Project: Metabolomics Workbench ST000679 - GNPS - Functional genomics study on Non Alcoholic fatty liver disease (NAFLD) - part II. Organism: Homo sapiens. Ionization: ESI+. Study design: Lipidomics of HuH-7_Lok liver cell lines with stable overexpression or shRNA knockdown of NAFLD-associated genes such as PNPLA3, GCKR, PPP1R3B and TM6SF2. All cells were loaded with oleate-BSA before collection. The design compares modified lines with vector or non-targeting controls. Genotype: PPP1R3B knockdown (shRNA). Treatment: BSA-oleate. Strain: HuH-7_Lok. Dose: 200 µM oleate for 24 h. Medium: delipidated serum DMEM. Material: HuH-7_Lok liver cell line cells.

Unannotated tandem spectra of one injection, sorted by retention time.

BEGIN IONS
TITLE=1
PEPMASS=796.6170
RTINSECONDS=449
184.0730 4
369.3372 10
655.5679 100
END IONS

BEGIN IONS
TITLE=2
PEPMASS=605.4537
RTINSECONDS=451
57.0727 1
159.0784 1
215.1450 2
223.0535 3
241.0642 1
243.1809 1
271.2071 4
279.1136 8
285.2462 1
287.0226 1
297.1208 1
299.2601 2
325.2776 1
335.1775 7
339.2834 1
339.3064 1
363.2923 1
377.3037 1
419.1285 1
493.1880 1
549.2515 2
587.5132 6
603.3600 1
603.4080 1
605.4532 100
END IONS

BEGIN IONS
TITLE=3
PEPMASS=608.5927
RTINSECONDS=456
261.2235 4
283.2657 5
285.2469 4
309.2477 9
311.2575 8
311.2729 3
313.2738 14
327.0719 5
328.0841 7
337.2706 4
339.2893 97
341.2962 5
341.3111 6
383.1372 5
384.1457 10
439.2013 15
440.2067 36
495.2661 25
496.2695 100
551.3210 9
551.3455 6
552.3302 85
563.4958 3
573.4920 55
591.4899 8
591.5172 3
606.4875 7
608.5987 4
END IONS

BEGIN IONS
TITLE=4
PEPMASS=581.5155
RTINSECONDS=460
135.1203 3
251.2580 6
264.2680 11
265.2712 10
278.2842 17
279.2872 15
292.2944 3
299.2590 28
302.1415 4
311.2614 14
313.2796 22
325.2681 8
327.2900 32
339.2886 31
518.4695 4
545.5468 15
563.5102 100
563.5600 86
581.5203 58
END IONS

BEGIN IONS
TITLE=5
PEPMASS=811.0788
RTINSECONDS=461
146.9828 4
184.0736 48
605.5540 9
605.5919 4
626.5692 6
627.5281 3
627.5854 54
628.5392 7
628.5999 8
628.6255 3
630.6005 4
630.6323 6
631.6250 3
648.6263 5
648.6597 4
649.6395 9
669.5906 4
670.5798 14
670.6148 7
750.5615 9
751.5844 100
752.5120 6
752.5460 7
752.5755 26
793.7100 4
809.0206 6
END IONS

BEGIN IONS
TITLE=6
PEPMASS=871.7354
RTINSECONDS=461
184.0731 14
813.6843 100
871.7269 22
END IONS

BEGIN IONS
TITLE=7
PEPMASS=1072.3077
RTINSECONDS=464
223.0670 1
267.0016 3
281.0496 2
341.0212 4
355.0667 16
371.0969 14
371.1208 4
429.0791 10
445.1170 13
503.0992 5
503.1298 3
607.3849 2
608.4020 2
647.4959 3
663.4541 5
663.4767 6
664.4279 4
664.4602 18
665.4510 8
665.4749 10
681.4950 2
751.0703 1
762.5621 1
763.0585 1
892.6984 3
1037.2316 4
1037.2908 11
1072.2957 100
END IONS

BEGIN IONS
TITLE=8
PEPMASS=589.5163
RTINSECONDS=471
313.2762 4
314.2770 10
315.2800 11
316.2835 5
339.2878 1
552.5081 2
553.5112 1
554.5145 22
572.5259 2
589.5208 100
END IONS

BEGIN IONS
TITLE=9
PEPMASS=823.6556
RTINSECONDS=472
640.6000 14
682.5823 2
764.5901 23
823.6661 100
END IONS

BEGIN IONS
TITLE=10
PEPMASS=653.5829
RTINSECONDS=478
59.0626 16
237.2226 1
238.2319 1
265.2556 1
327.2870 1
341.2968 1
353.2693 9
354.2713 10
381.2989 8
382.3024 10
547.4702 1
548.4702 1
575.5069 1
576.5078 11
618.5438 4
635.6086 7
636.5417 2
651.5055 1
653.5734 100
END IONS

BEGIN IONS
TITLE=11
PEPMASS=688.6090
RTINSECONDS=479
297.2573 6
311.2573 7
315.2685 14
337.2744 9
339.2897 72
341.3045 13
342.3081 24
343.3113 16
365.3049 4
386.2785 4
387.2790 4
389.3051 50
391.3224 7
417.3358 4
653.5501 54
671.5612 100
END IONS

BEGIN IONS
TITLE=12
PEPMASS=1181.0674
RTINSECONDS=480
313.2737 42
339.2886 23
551.5045 48
569.5205 4
577.5180 77
586.4459 3
586.5186 6
586.5422 32
595.5354 16
612.5577 100
617.5261 4
859.1429 5
894.7189 3
1181.0588 32
END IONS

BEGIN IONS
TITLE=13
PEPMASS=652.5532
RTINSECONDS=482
237.2218 2
265.2544 1
286.2694 1
304.2802 2
313.2739 3
314.2782 4
315.2807 3
327.2889 4
328.2924 6
329.2962 4
339.2921 2
340.2896 1
341.2981 1
353.2699 23
355.2864 2
377.3082 2
378.3083 3
379.2886 1
379.3119 2
381.3003 37
409.3286 2
547.4721 6
575.5018 15
617.5397 17
634.6179 7
635.5495 10
652.5594 100
END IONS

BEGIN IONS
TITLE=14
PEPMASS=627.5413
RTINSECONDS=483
327.2895 31
328.2935 32
339.2905 33
340.2932 33
592.5388 100
610.5501 10
END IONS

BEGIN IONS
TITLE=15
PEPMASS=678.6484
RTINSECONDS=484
59.0622 19
197.0798 4
198.0870 4
286.2587 8
303.2672 8
304.2608 5
304.2742 7
326.2868 5
327.2786 6
339.2884 26
340.2929 45
341.2987 27
377.2993 10
377.3291 5
378.3072 38
379.2773 10
379.3107 33
381.2939 15
563.4931 7
580.5364 14
601.5330 7
602.5901 8
643.5600 100
660.6142 6
660.6439 13
661.4526 9
661.5690 89
676.5146 4
END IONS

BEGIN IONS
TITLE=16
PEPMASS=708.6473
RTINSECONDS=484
88.0776 5
88.1127 39
184.0722 2
339.2948 2
551.3298 3
607.3978 3
648.4639 1
648.4941 2
663.4448 6
663.4705 2
675.4645 2
690.5419 2
690.6289 4
708.6427 100
END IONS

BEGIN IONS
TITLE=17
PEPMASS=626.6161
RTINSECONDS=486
327.2905 74
339.2905 69
591.5355 100
609.5464 11
END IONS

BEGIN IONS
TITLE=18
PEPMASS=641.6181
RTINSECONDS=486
339.2908 9
340.2942 23
341.2972 27
342.3002 14
604.5382 6
605.5436 6
606.5452 100
624.5541 8
END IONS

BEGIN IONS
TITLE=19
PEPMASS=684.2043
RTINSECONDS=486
147.0650 2
207.0318 3
221.0853 5
267.0028 2
281.0499 3
324.9913 1
341.0190 16
355.0709 13
400.9865 2
429.0908 24
684.2028 100
END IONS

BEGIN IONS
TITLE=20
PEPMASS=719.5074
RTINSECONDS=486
321.2104 57
347.2267 9
377.2352 8
578.5223 6
604.5338 12
628.5992 5
659.4923 100
END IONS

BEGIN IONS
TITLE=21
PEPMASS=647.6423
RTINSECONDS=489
262.2530 22
263.2564 17
280.2646 3
611.5937 12
629.6046 100
END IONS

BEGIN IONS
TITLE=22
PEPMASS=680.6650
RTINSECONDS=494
439.2041 5
495.2671 17
551.3286 22
607.3904 31
663.4536 100
END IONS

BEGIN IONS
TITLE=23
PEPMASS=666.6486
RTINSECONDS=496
313.2736 12
314.2781 17
315.2794 10
318.2892 3
339.2899 9
340.2937 15
341.3004 14
342.3097 10
343.3114 6
363.2898 3
364.2931 7
365.2995 8
366.3097 6
367.3071 7
391.3229 4
392.3250 12
393.3283 11
630.5565 4
631.5589 100
648.6290 7
649.5690 38
END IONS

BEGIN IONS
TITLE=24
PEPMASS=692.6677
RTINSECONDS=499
299.2741 4
300.2763 6
301.2812 3
317.2843 6
318.2878 10
319.2897 6
339.2906 37
340.2934 56
341.2967 33
391.3206 18
392.3247 42
393.3291 33
413.2668 4
414.2708 6
577.5190 5
656.5707 4
657.5751 100
675.5838 89
END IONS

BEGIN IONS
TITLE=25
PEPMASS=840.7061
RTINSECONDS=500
184.0728 1
292.2982 2
293.3030 2
642.6478 3
656.6405 1
657.6368 4
658.6570 1
659.6544 3
660.6558 11
678.6636 1
781.6306 15
822.7117 32
840.7038 100
END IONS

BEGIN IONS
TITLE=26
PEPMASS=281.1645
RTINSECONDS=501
121.0290 4
122.0304 4
149.0237 56
150.0262 88
151.0290 100
206.0896 7
207.0914 18
281.1658 24
END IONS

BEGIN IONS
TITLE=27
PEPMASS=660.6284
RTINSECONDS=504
262.2524 8
276.2679 22
612.6013 3
624.6055 12
642.6185 100
660.6227 78
END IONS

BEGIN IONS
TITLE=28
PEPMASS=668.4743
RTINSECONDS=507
339.2893 16
340.2932 31
341.2965 18
367.3217 14
368.3257 30
369.3286 21
632.5689 6
633.5742 100
651.5837 14
END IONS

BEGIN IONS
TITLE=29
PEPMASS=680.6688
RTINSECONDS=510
59.0631 7
265.2525 4
341.3057 4
342.3097 9
343.3128 5
378.3088 7
379.3124 5
381.3008 100
409.3316 40
439.2068 3
495.2650 14
551.3289 18
575.5042 37
603.5338 27
607.3915 25
645.5698 18
663.4543 74
663.5795 12
END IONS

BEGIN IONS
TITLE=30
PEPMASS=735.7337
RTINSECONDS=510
88.1134 22
184.0739 4
185.0754 1
264.2689 3
630.6177 14
648.6294 8
700.5913 1
702.5054 1
735.7334 100
END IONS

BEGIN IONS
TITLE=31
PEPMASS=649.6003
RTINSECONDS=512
262.2536 9
263.2564 7
264.2693 18
265.2726 14
339.2895 5
367.3217 6
613.6126 13
631.6219 100
END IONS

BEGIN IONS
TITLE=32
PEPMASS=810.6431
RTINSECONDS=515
184.0726 36
205.1940 5
271.2462 9
363.2890 100
363.3604 5
448.3540 76
486.2957 13
493.4284 17
495.4481 6
519.4421 11
521.4539 100
522.4608 6
523.4518 6
547.4731 29
549.4814 17
551.4913 5
575.5002 16
575.5247 7
625.5022 9
630.6046 5
669.6212 39
706.6376 5
751.5231 12
775.6776 35
792.6205 8
792.6747 13
793.5379 8
793.6995 43
END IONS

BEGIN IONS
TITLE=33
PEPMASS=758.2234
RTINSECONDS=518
147.0668 1
184.0730 5
207.0331 2
221.0830 3
266.9947 1
281.0504 14
326.9655 2
341.0195 6
355.0715 4
369.1200 1
415.0315 3
415.0485 1
429.0887 7
503.1082 12
617.6182 1
617.6553 1
697.5771 1
698.6013 1
758.2197 100
END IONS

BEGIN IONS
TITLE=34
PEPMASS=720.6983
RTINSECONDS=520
59.0630 7
88.1125 1
184.0731 1
312.2611 1
339.2901 4
340.2923 6
341.2940 3
345.3199 1
346.3178 1
347.3267 1
419.3543 2
420.3568 6
421.3586 5
423.3662 2
448.3860 1
449.3921 1
579.5353 2
605.5516 5
644.6396 4
662.6503 1
685.6050 17
703.6140 16
720.6942 100
END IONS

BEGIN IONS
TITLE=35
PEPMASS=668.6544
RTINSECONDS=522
264.2677 2
282.2793 2
300.2915 2
339.2901 7
340.2945 3
341.3010 4
342.3089 3
343.3146 2
366.3016 1
367.3235 4
368.3270 3
369.3354 11
383.3168 1
395.3175 2
605.6266 1
631.5713 1
632.6377 3
633.5759 38
650.6472 26
651.5993 3
668.6505 100
END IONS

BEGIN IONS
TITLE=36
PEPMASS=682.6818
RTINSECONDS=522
59.0622 5
339.2887 4
340.2934 11
341.3025 8
354.3127 4
368.3257 3
381.3413 3
382.3432 10
383.3419 11
411.3531 4
423.3620 5
465.3978 7
493.4252 4
497.2802 8
552.3329 4
553.3523 4
609.3921 14
619.6246 11
637.6507 6
647.5864 100
665.4637 70
665.5865 19
END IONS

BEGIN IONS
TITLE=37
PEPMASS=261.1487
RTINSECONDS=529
98.9737 100
98.9792 44
99.9774 64
141.0073 25
142.0463 23
159.0073 6
159.0337 47
160.0073 18
160.0385 24
201.0518 13
201.1099 13
220.0575 28
242.9726 22
243.2151 29
END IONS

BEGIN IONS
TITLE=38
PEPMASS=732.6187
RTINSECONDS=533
184.0732 13
265.2525 1
271.2342 1
289.2491 1
327.2887 5
339.2891 5
367.3411 2
385.3488 2
409.3312 9
411.3530 1
431.3128 1
433.3329 2
433.3730 3
445.3697 4
447.3884 1
463.3781 1
591.5400 2
599.4908 1
627.5311 2
672.6279 6
673.6357 3
674.5867 1
674.6360 5
697.5861 3
697.6216 10
714.7158 1
715.6239 19
732.6215 100
END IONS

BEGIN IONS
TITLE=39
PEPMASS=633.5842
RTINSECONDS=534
252.2690 10
253.2715 7
264.2690 100
265.2723 79
282.2801 16
283.2829 13
368.3893 3
369.3924 4
603.6304 12
615.6272 49
631.6198 4
END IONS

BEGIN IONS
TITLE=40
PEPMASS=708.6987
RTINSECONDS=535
59.0631 10
265.2518 4
409.3326 100
437.3634 4
603.5362 59
632.6393 4
691.5916 4
END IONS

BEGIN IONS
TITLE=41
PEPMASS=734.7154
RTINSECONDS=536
59.0630 6
184.0721 14
381.2989 1
409.3295 2
435.3474 3
437.3640 5
463.3821 15
465.3956 1
491.4084 12
517.4227 2
519.4399 10
547.4733 11
573.4869 2
601.5121 2
615.6222 3
619.5682 1
629.5662 1
632.6304 1
633.6411 10
640.6481 1
658.6418 2
658.6628 2
674.5435 1
676.6636 1
699.6194 7
717.5913 3
717.6324 4
734.7125 100
END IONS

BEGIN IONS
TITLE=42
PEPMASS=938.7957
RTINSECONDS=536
264.2664 8
502.4965 5
520.5145 7
575.5026 13
903.7422 12
903.7838 3
920.7941 100
921.7633 6
END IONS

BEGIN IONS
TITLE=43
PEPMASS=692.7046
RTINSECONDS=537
59.0636 7
289.2522 2
301.1404 18
302.1450 12
317.2861 4
341.3035 8
369.3382 7
391.3153 9
393.3514 4
413.2670 39
414.2707 59
577.5216 35
634.6406 2
634.6674 2
657.5790 19
674.6613 5
675.5905 7
690.4069 2
692.6964 100
END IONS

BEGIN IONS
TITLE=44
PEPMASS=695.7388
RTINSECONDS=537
311.2584 6
312.2607 5
339.2903 8
340.2940 8
395.3524 9
396.3557 11
423.3850 6
424.3875 12
580.5380 4
660.6024 100
678.6115 8
END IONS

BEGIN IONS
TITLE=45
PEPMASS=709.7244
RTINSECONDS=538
59.0625 19
382.3058 4
383.3175 5
384.3203 7
409.3314 74
410.3349 100
412.3544 4
435.3367 3
437.3654 7
438.3682 9
550.4882 3
576.5046 5
603.5354 8
604.5386 98
632.6370 8
633.6353 3
692.5929 5
END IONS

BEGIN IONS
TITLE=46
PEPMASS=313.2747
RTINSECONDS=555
57.0721 2
83.0860 1
91.0554 29
95.0843 1
149.0227 44
151.1399 2
165.1668 1
205.0842 11
239.0692 2
239.2378 4
257.2462 6
296.2163 1
313.2733 100
END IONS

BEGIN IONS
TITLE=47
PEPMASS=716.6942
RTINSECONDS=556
59.0626 16
313.2722 1
356.9853 1
575.5040 6
601.5153 5
680.6080 1
680.6464 1
699.5990 6
716.6905 100
END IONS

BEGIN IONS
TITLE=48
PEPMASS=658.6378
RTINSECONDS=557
360.3520 15
640.6303 100
END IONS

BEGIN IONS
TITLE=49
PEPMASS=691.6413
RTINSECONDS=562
301.1413 30
413.2666 100
END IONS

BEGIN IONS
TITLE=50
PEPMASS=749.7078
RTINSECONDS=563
339.2898 14
340.2935 11
449.4011 11
450.4039 17
452.4203 3
714.6490 100
732.6602 15
END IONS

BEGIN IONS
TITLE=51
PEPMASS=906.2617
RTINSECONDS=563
59.0632 1
207.0328 1
221.0836 3
266.9998 1
281.0520 3
295.1016 1
341.0193 5
355.0684 12
400.9899 1
415.0358 1
429.0896 18
503.1108 2
575.5074 1
577.5192 1
588.5112 1
589.5193 7
590.5218 1
591.5295 1
603.5341 6
604.5392 1
605.5342 1
606.5200 2
607.5217 1
870.7634 3
871.7701 5
889.2338 1
889.7878 2
906.2629 100
END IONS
